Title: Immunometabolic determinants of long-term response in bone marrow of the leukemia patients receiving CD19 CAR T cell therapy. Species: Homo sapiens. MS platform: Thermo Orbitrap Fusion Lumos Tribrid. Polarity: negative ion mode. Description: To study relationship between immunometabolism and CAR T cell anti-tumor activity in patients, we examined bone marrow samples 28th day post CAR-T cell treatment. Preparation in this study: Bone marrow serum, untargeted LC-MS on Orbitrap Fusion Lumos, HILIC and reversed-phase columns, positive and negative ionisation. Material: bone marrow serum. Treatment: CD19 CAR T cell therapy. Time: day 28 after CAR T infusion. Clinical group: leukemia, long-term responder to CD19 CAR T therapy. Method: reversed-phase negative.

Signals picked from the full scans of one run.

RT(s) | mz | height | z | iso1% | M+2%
682 | 425.0245 | 8.2e5 | - | - | -
682 | 338.9885 | 7.8e5 | - | - | -
682 | 397.0300 | 7.4e5 | - | - | -
682 | 461.0435 | 7.3e5 | - | - | -
682 | 477.0375 | 7.2e5 | - | - | -
682 | 559.0413 | 7.1e5 | - | - | -
682 | 541.0310 | 7.0e5 | - | - | -
682 | 457.0310 | 6.5e5 | - | - | -
682 | 128.9285 | 6.4e5 | - | - | -
682 | 290.9878 | 6.2e5 | - | - | -
682 | 231.0874 | 6.1e5 | - | - | -
682 | 411.0271 | 5.9e5 | - | - | -
682 | 377.0227 | 5.9e5 | - | - | -
682 | 587.0360 | 5.7e5 | - | - | -
682 | 130.9290 | 5.6e5 | - | - | -
682 | 102.9320 | 5.6e5 | - | - | -
682 | 248.9023 | 5.5e5 | - | - | -
682 | 245.0033 | 5.4e5 | - | - | -
682 | 451.3796 | 5.4e5 | - | - | -
682 | 265.0103 | 5.4e5 | - | - | -
682 | 389.0227 | 5.1e5 | - | - | -
682 | 417.0366 | 4.9e5 | - | - | -
682 | 523.0404 | 4.6e5 | - | - | -
682 | 285.0164 | 4.5e5 | - | - | -
682 | 518.9897 | 4.3e5 | - | - | -
682 | 328.9857 | 4.3e5 | - | - | -
683 | 445.0118 | 1.2e6 | - | - | -
683 | 411.0087 | 1.1e6 | - | - | -
683 | 479.0152 | 9.9e5 | - | - | -
683 | 445.0314 | 9.8e5 | - | - | -
683 | 427.0026 | 9.0e5 | - | - | -
683 | 467.0341 | 8.9e5 | - | - | -
683 | 313.0098 | 7.5e5 | - | - | -
683 | 493.0310 | 7.0e5 | - | - | -
683 | 369.0354 | 6.8e5 | - | - | -
683 | 441.0185 | 6.8e5 | - | - | -
683 | 609.0388 | 6.4e5 | - | - | -
683 | 391.0204 | 6.3e5 | - | - | -
683 | 509.0439 | 6.2e5 | - | - | -
683 | 259.0823 | 6.2e5 | - | - | -
683 | 385.0297 | 5.9e5 | - | - | -
683 | 197.0031 | 5.5e5 | - | - | -
683 | 375.0263 | 5.2e5 | - | - | -
683 | 243.0874 | 5.1e5 | - | - | -
683 | 545.0437 | 5.0e5 | - | - | -
683 | 229.1081 | 4.9e5 | - | - | -
683 | 525.0373 | 4.8e5 | - | - | -
683 | 521.0438 | 4.8e5 | - | - | -
683 | 315.0271 | 4.5e5 | - | - | -
683 | 423.0275 | 4.4e5 | - | - | -
683 | 492.9933 | 4.4e5 | - | - | -
683 | 571.0223 | 4.4e5 | - | - | -
683 | 553.0319 | 4.3e5 | - | - | -
683 | 200.9979 | 4.2e5 | - | - | -
683 | 515.0341 | 4.2e5 | - | - | -
683 | 459.0472 | 4.0e5 | - | - | -
683 | 497.0613 | 3.9e5 | - | - | -
683 | 491.3743 | 3.8e5 | - | - | -
683 | 344.9793 | 3.7e5 | - | - | -
683 | 346.9946 | 1.1e6 | - | - | -
683 | 343.0004 | 9.2e5 | - | - | -
683 | 459.0276 | 7.6e5 | - | - | -
683 | 411.3484 | 6.7e5 | - | - | -
683 | 359.0135 | 6.6e5 | - | - | -
683 | 131.0350 | 6.0e5 | - | - | -
683 | 443.0338 | 6.0e5 | - | - | -
683 | 489.0375 | 5.8e5 | - | - | -
683 | 293.0035 | 5.7e5 | - | - | -
683 | 398.2089 | 5.7e5 | - | - | -
683 | 191.0135 | 5.4e5 | - | - | -
683 | 465.0550 | 5.3e5 | - | - | -
683 | 541.0508 | 4.9e5 | - | - | -
683 | 575.0535 | 4.6e5 | - | - | -
683 | 551.0156 | 4.6e5 | - | - | -
683 | 617.0257 | 4.5e5 | - | - | -
683 | 475.0403 | 4.2e5 | - | - | -
683 | 671.0354 | 4.2e5 | - | - | -
683 | 306.9823 | 4.1e5 | - | - | -
683 | 647.0152 | 4.0e5 | - | - | -
683 | 599.0153 | 4.0e5 | - | - | -
683 | 407.0336 | 3.5e5 | - | - | -
684 | 477.0180 | 1.1e6 | - | - | -
684 | 286.9935 | 8.6e5 | - | - | -
684 | 303.0073 | 7.6e5 | - | - | -
684 | 429.0368 | 7.4e5 | - | - | -
684 | 127.0012 | 7.2e5 | - | - | -
684 | 223.0198 | 6.8e5 | - | - | -
684 | 116.9957 | 5.4e5 | - | - | -
684 | 524.9997 | 4.9e5 | - | - | -
684 | 514.9962 | 4.9e5 | - | - | -
684 | 525.0559 | 4.6e5 | - | - | -
684 | 263.0121 | 4.5e5 | - | - | -
684 | 581.0061 | 4.3e5 | - | - | -
684 | 417.0174 | 1.2e6 | - | - | -
684 | 449.0239 | 1.0e6 | - | - | -
684 | 302.9880 | 8.9e5 | - | - | -
684 | 375.0069 | 8.8e5 | - | - | -
684 | 565.0491 | 6.9e5 | - | - | -
684 | 188.9979 | 6.6e5 | - | - | -
684 | 401.0229 | 6.2e5 | - | - | -
684 | 257.0044 | 5.3e5 | - | - | -
684 | 253.0103 | 5.1e5 | - | - | -
684 | 503.0344 | 4.0e5 | - | - | -
685 | 397.0110 | 1.0e6 | - | - | -
685 | 395.0137 | 1.0e6 | - | - | -
685 | 533.0426 | 9.4e5 | - | - | -
685 | 433.0485 | 6.5e5 | - | - | -
685 | 515.0517 | 6.1e5 | - | - | -
685 | 511.4005 | 5.9e5 | - | - | -
685 | 409.0301 | 5.3e5 | - | - | -
685 | 210.9996 | 5.2e5 | - | - | -
685 | 639.0291 | 4.0e5 | - | - | -
685 | 527.0347 | 9.5e5 | - | - | -
685 | 519.4054 | 6.5e5 | - | - | -
685 | 591.0282 | 4.5e5 | - | - | -
685 | 641.0460 | 3.7e5 | - | - | -
686 | 475.0216 | 1.2e6 | - | - | -
686 | 403.0208 | 1.1e6 | - | - | -
686 | 305.0231 | 9.1e5 | - | - | -
686 | 136.8917 | 8.9e5 | - | - | -
686 | 449.3640 | 8.7e5 | - | - | -
686 | 400.1479 | 8.3e5 | - | - | -
686 | 409.0119 | 7.9e5 | - | - | -
686 | 407.0142 | 7.6e5 | - | - | -
686 | 354.9831 | 7.6e5 | - | - | -
686 | 473.0250 | 7.2e5 | - | - | -
686 | 252.9907 | 6.9e5 | - | - | -
686 | 287.1136 | 6.8e5 | - | - | -
686 | 605.0269 | 6.7e5 | - | - | -
686 | 363.0268 | 6.5e5 | - | - | -
686 | 439.3797 | 6.4e5 | - | - | -
686 | 331.0208 | 6.3e5 | - | - | -
686 | 563.0341 | 6.3e5 | - | - | -
686 | 480.3098 | 6.3e5 | - | - | -
686 | 505.0319 | 6.1e5 | - | - | -
686 | 142.9290 | 6.0e5 | - | - | -
686 | 427.0404 | 5.2e5 | - | - | -
686 | 395.0334 | 5.1e5 | - | - | -
686 | 187.0612 | 4.7e5 | - | - | -
686 | 560.9992 | 4.6e5 | - | - | -
686 | 233.0042 | 4.5e5 | - | - | -
687 | 499.0210 | 1.1e6 | - | - | -
687 | 118.9269 | 1.1e6 | - | - | -
687 | 509.0244 | 9.7e5 | - | - | -
687 | 113.9262 | 7.7e5 | - | - | -
687 | 335.0137 | 7.4e5 | - | - | -
687 | 347.0138 | 7.2e5 | - | - | -
687 | 273.0979 | 6.5e5 | - | - | -
687 | 537.0384 | 6.3e5 | - | - | -
687 | 231.9317 | 6.1e5 | - | - | -
687 | 329.1607 | 5.9e5 | - | - | -
687 | 591.0483 | 5.7e5 | - | - | -
687 | 637.0332 | 5.4e5 | - | - | -
687 | 493.0496 | 5.3e5 | - | - | -
687 | 463.0398 | 5.3e5 | - | - | -
687 | 613.0132 | 5.0e5 | - | - | -
687 | 423.3486 | 4.5e5 | - | - | -
687 | 271.1187 | 4.4e5 | - | - | -
687 | 455.0343 | 4.3e5 | - | - | -
687 | 221.0040 | 4.0e5 | - | - | -
687 | 493.3900 | 8.1e5 | - | - | -
688 | 159.0074 | 5.4e5 | - | - | -
688 | 597.0557 | 4.4e5 | - | - | -
689 | 345.0158 | 8.4e5 | - | - | -
689 | 310.9946 | 6.1e5 | - | - | -
689 | 593.0250 | 4.8e5 | - | - | -
689 | 128.9967 | 4.8e5 | - | - | -
689 | 317.0231 | 4.6e5 | - | - | -
689 | 319.0192 | 4.3e5 | - | - | -
689 | 307.0190 | 4.2e5 | - | - | -
689 | 575.0537 | 4.1e5 | - | - | -
689 | 224.9967 | 3.9e5 | - | - | -
689 | 504.9932 | 3.6e5 | - | - | -
689 | 306.9823 | 3.5e5 | - | - | -
691 | 324.9917 | 1.1e6 | - | - | -
691 | 209.0041 | 1.1e6 | - | - | -
691 | 435.0274 | 1.1e6 | - | - | -
691 | 325.0097 | 7.9e5 | - | - | -
691 | 278.9876 | 6.6e5 | - | - | -
691 | 621.0386 | 5.7e5 | - | - | -
691 | 258.9814 | 5.3e5 | - | - | -
691 | 407.0336 | 4.5e5 | - | - | -
691 | 573.0380 | 4.4e5 | - | - | -
691 | 427.0402 | 3.8e5 | - | - | -
691 | 270.9814 | 3.8e5 | - | - | -
691 | 605.0056 | 3.8e5 | - | - | -
691 | 572.9991 | 3.6e5 | - | - | -
691 | 460.9872 | 3.4e5 | - | - | -
691 | 625.0501 | 4.3e5 | - | - | -
691 | 411.3484 | 3.6e5 | - | - | -
692 | 136.8917 | 4.4e5 | - | - | -
692 | 475.0402 | 3.6e5 | - | - | -
692 | 651.0271 | 3.4e5 | - | - | -
692 | 536.9997 | 3.1e5 | - | - | -
693 | 286.9761 | 5.3e5 | - | - | -
693 | 494.9904 | 3.9e5 | - | - | -
693 | 605.0266 | 3.8e5 | - | - | -
693 | 322.9772 | 3.4e5 | - | - | -
696 | 283.1086 | 8.3e5 | - | - | -
696 | 427.2163 | 2.8e5 | - | - | -
697 | 134.8946 | 1.1e6 | - | - | -
697 | 589.0128 | 2.8e5 | - | - | -
697 | 693.0367 | 2.7e5 | - | - | -
697 | 259.0822 | 2.7e5 | - | - | -
698 | 453.3954 | 9.4e5 | - | - | -
698 | 475.3788 | 5.4e5 | - | - | -
698 | 273.1343 | 4.7e5 | - | - | -
698 | 592.4670 | 3.8e5 | - | - | -
698 | 229.1081 | 3.7e5 | - | - | -
698 | 192.9288 | 3.1e5 | - | - | -
698 | 525.0559 | 2.9e5 | - | - | -
698 | 495.0460 | 2.7e5 | - | - | -
698 | 273.0978 | 2.7e5 | - | - | -
698 | 102.9320 | 2.5e5 | - | - | -
699 | 287.1135 | 4.0e5 | - | - | -
699 | 257.1031 | 3.5e5 | - | - | -
699 | 243.0874 | 3.4e5 | - | - | -
699 | 509.4211 | 3.3e5 | - | - | -
699 | 187.0612 | 3.1e5 | - | - | -
699 | 393.2778 | 7.5e5 | - | - | -
700 | 501.3950 | 8.9e5 | - | - | -
700 | 792.5322 | 5.6e5 | - | - | -
700 | 557.4577 | 3.7e5 | - | - | -
700 | 498.2896 | 3.6e5 | - | - | -
700 | 603.0097 | 3.3e5 | - | - | -
700 | 870.5484 | 3.0e5 | - | - | -
700 | 456.0176 | 3.0e5 | - | - | -
701 | 567.4630 | 6.3e5 | - | - | -
701 | 536.9996 | 2.9e5 | - | - | -
701 | 593.0059 | 2.8e5 | - | - | -
701 | 623.0171 | 2.4e5 | - | - | -
702 | 591.0283 | 3.7e5 | - | - | -
702 | 671.0356 | 3.2e5 | - | - | -
702 | 651.0270 | 2.9e5 | - | - | -
702 | 320.9795 | 2.8e5 | - | - | -
702 | 491.3745 | 7.9e5 | - | - | -
705 | 270.9814 | 4.1e5 | - | - | -
705 | 540.9931 | 2.6e5 | - | - | -
705 | 216.9895 | 2.5e5 | - | - | -
706 | 425.3641 | 5.9e5 | - | - | -
706 | 593.0251 | 2.5e5 | - | - | -
706 | 243.0061 | 3.3e5 | - | - | -
706 | 297.0169 | 2.4e5 | - | - | -
707 | 344.9798 | 5.8e5 | - | - | -
707 | 515.0338 | 2.4e5 | - | - | -
708 | 573.4526 | 9.9e5 | 1 | 40 | -
708 | 280.9844 | 7.4e5 | - | - | -
708 | 615.4612 | 4.9e5 | - | - | -
708 | 521.4211 | 4.5e5 | - | - | -
708 | 645.0197 | 4.0e5 | - | - | -
708 | 277.0100 | 3.2e5 | - | - | -
708 | 525.0560 | 2.7e5 | - | - | -
708 | 545.0437 | 2.5e5 | - | - | -
708 | 504.9931 | 2.7e5 | - | - | -
708 | 609.0185 | 2.5e5 | - | - | -
710 | 539.4320 | 4.6e5 | - | - | -
710 | 521.0436 | 2.8e5 | - | - | -
711 | 318.9825 | 7.2e5 | - | - | -
711 | 589.0128 | 3.2e5 | - | - | -
711 | 228.9939 | 2.8e5 | - | - | -
711 | 441.0364 | 2.4e5 | - | - | -
711 | 395.0330 | 2.5e5 | - | - | -
714 | 495.4059 | 8.6e5 | - | - | -
714 | 390.9836 | 2.6e5 | - | - | -
714 | 536.9998 | 3.6e5 | - | - | -
714 | 475.3794 | 3.1e5 | - | - | -
714 | 515.0338 | 2.9e5 | - | - | -
714 | 159.0663 | 2.5e5 | - | - | -
715 | 593.0253 | 3.4e5 | - | - | -
715 | 154.9926 | 5.7e5 | - | - | -
715 | 631.0428 | 3.5e5 | - | - | -
715 | 599.0154 | 3.3e5 | - | - | -
715 | 545.0438 | 3.0e5 | - | - | -
715 | 691.0423 | 3.0e5 | - | - | -
715 | 375.0263 | 2.9e5 | - | - | -
715 | 456.0177 | 2.9e5 | - | - | -
715 | 573.0381 | 2.8e5 | - | - | -
715 | 130.9290 | 2.7e5 | - | - | -
715 | 395.0331 | 2.7e5 | - | - | -
715 | 462.9846 | 2.6e5 | - | - | -
716 | 134.8946 | 6.8e5 | - | - | -
716 | 541.0511 | 3.7e5 | - | - | -
716 | 142.9290 | 3.3e5 | - | - | -
716 | 221.0040 | 3.2e5 | - | - | -
716 | 579.0089 | 3.1e5 | - | - | -
716 | 677.0261 | 3.1e5 | - | - | -
716 | 567.4631 | 2.9e5 | - | - | -
716 | 486.9838 | 2.8e5 | - | - | -
716 | 488.0238 | 2.6e5 | - | - | -
717 | 605.0055 | 4.2e5 | - | - | -
717 | 591.0485 | 3.1e5 | - | - | -
717 | 455.0338 | 2.8e5 | - | - | -
717 | 484.0119 | 2.5e5 | - | - | -
717 | 102.9320 | 2.5e5 | - | - | -
717 | 537.0383 | 4.2e5 | - | - | -
717 | 560.9993 | 4.1e5 | - | - | -
717 | 625.0505 | 3.6e5 | - | - | -
717 | 472.9871 | 2.9e5 | - | - | -
717 | 261.0159 | 2.6e5 | - | - | -
717 | 424.0115 | 2.6e5 | - | - | -
719 | 852.5764 | 2.7e5 | - | - | -
720 | 503.4109 | 3.7e5 | - | - | -
721 | 171.0073 | 2.1e5 | - | - | -
721 | 475.3796 | 2.6e5 | - | - | -
721 | 102.9320 | 2.5e5 | - | - | -
721 | 135.0063 | 2.3e5 | - | - | -
722 | 159.0663 | 2.6e5 | - | - | -
722 | 216.9894 | 2.4e5 | - | - | -
722 | 605.0053 | 2.4e5 | - | - | -
722 | 545.0438 | 2.3e5 | - | - | -
723 | 575.0537 | 3.1e5 | - | - | -
723 | 631.0417 | 2.7e5 | - | - | -
723 | 464.9805 | 2.0e5 | - | - | -
724 | 228.9940 | 3.1e5 | - | - | -
724 | 625.0128 | 2.7e5 | - | - | -
724 | 178.2959 | 4.0e5 | - | - | -
725 | 579.0093 | 2.9e5 | - | - | -
725 | 691.0422 | 2.8e5 | - | - | -
726 | 359.1170 | 2.8e5 | - | - | -
726 | 438.9837 | 2.5e5 | - | - | -
726 | 317.0231 | 2.0e5 | - | - | -
727 | 435.9582 | 3.0e5 | - | - | -
728 | 609.0184 | 3.0e5 | - | - | -
729 | 617.4770 | 5.5e5 | - | - | -
729 | 587.0366 | 3.6e5 | - | - | -
729 | 322.9773 | 2.9e5 | - | - | -
729 | 424.0113 | 2.9e5 | - | - | -
730 | 352.9861 | 8.5e5 | - | - | -
731 | 488.0237 | 3.8e5 | - | - | -
731 | 553.0320 | 3.2e5 | - | - | -
731 | 423.0269 | 3.1e5 | - | - | -
731 | 531.0469 | 3.0e5 | - | - | -
731 | 134.8946 | 2.5e5 | - | - | -
731 | 573.0381 | 3.2e5 | - | - | -
732 | 625.0506 | 3.5e5 | - | - | -
732 | 693.0365 | 3.3e5 | - | - | -
732 | 441.0363 | 2.9e5 | - | - | -
732 | 174.9988 | 2.7e5 | - | - | -
732 | 363.0068 | 1.2e6 | - | - | -
732 | 276.9914 | 1.1e6 | - | - | -
732 | 376.9857 | 9.8e5 | - | - | -
732 | 396.9925 | 8.7e5 | - | - | -
732 | 186.9988 | 6.0e5 | - | - | -
732 | 304.9851 | 5.3e5 | - | - | -
732 | 625.0130 | 4.6e5 | - | - | -
732 | 421.0295 | 4.0e5 | - | - | -
732 | 631.0416 | 3.8e5 | - | - | -
732 | 562.9960 | 3.7e5 | - | - | -
732 | 597.0559 | 3.7e5 | - | - | -
732 | 637.0341 | 3.6e5 | - | - | -
732 | 641.0456 | 3.6e5 | - | - | -
732 | 575.0536 | 3.5e5 | - | - | -
732 | 577.4835 | 3.3e5 | - | - | -
732 | 503.0343 | 2.9e5 | - | - | -
732 | 433.0486 | 2.8e5 | - | - | -
732 | 521.0437 | 2.8e5 | - | - | -
732 | 484.0123 | 2.7e5 | - | - | -
732 | 375.0262 | 2.6e5 | - | - | -
733 | 176.9980 | 1.1e6 | - | - | -
733 | 382.9954 | 9.7e5 | - | - | -
733 | 298.9941 | 8.3e5 | - | - | -
733 | 190.9936 | 5.1e5 | - | - | -
733 | 393.1954 | 4.4e5 | - | - | -
733 | 258.9814 | 4.2e5 | - | - | -
733 | 449.0434 | 3.6e5 | - | - | -
733 | 253.0103 | 3.5e5 | - | - | -
733 | 401.0419 | 3.4e5 | - | - | -
733 | 593.0253 | 3.4e5 | - | - | -
733 | 623.0169 | 3.2e5 | - | - | -
733 | 277.0100 | 2.9e5 | - | - | -
733 | 481.0496 | 2.8e5 | - | - | -
734 | 158.9875 | 3.2e5 | - | - | -
734 | 854.5913 | 2.8e5 | - | - | -
734 | 529.4266 | 4.1e5 | - | - | -
734 | 655.0239 | 3.1e5 | - | - | -
734 | 649.0327 | 3.1e5 | - | - | -
735 | 342.9829 | 8.1e5 | - | - | -
735 | 675.0464 | 3.4e5 | - | - | -
735 | 334.9770 | 3.1e5 | - | - | -
735 | 332.9791 | 3.1e5 | - | - | -
735 | 637.0116 | 2.5e5 | - | - | -
736 | 506.0144 | 2.5e5 | - | - | -
736 | 516.0183 | 2.4e5 | - | - | -
738 | 277.1444 | 9.2e5 | - | - | -
738 | 380.9801 | 2.2e5 | - | - | -
739 | 637.0344 | 2.7e5 | - | - | -
740 | 575.4684 | 7.1e5 | - | - | -
740 | 224.9964 | 2.9e5 | - | - | -
742 | 547.0588 | 2.7e5 | - | - | -
742 | 495.4424 | 3.1e5 | - | - | -
742 | 691.0429 | 2.8e5 | - | - | -
742 | 441.0363 | 2.8e5 | - | - | -
742 | 307.0190 | 2.7e5 | - | - | -
742 | 472.9871 | 2.6e5 | - | - | -
742 | 174.9988 | 2.4e5 | - | - | -
742 | 831.5953 | 2.3e5 | - | - | -
743 | 591.3911 | 6.4e5 | - | - | -
743 | 196.9845 | 2.6e5 | - | - | -
743 | 474.0082 | 2.4e5 | - | - | -
743 | 679.0216 | 3.5e5 | - | - | -
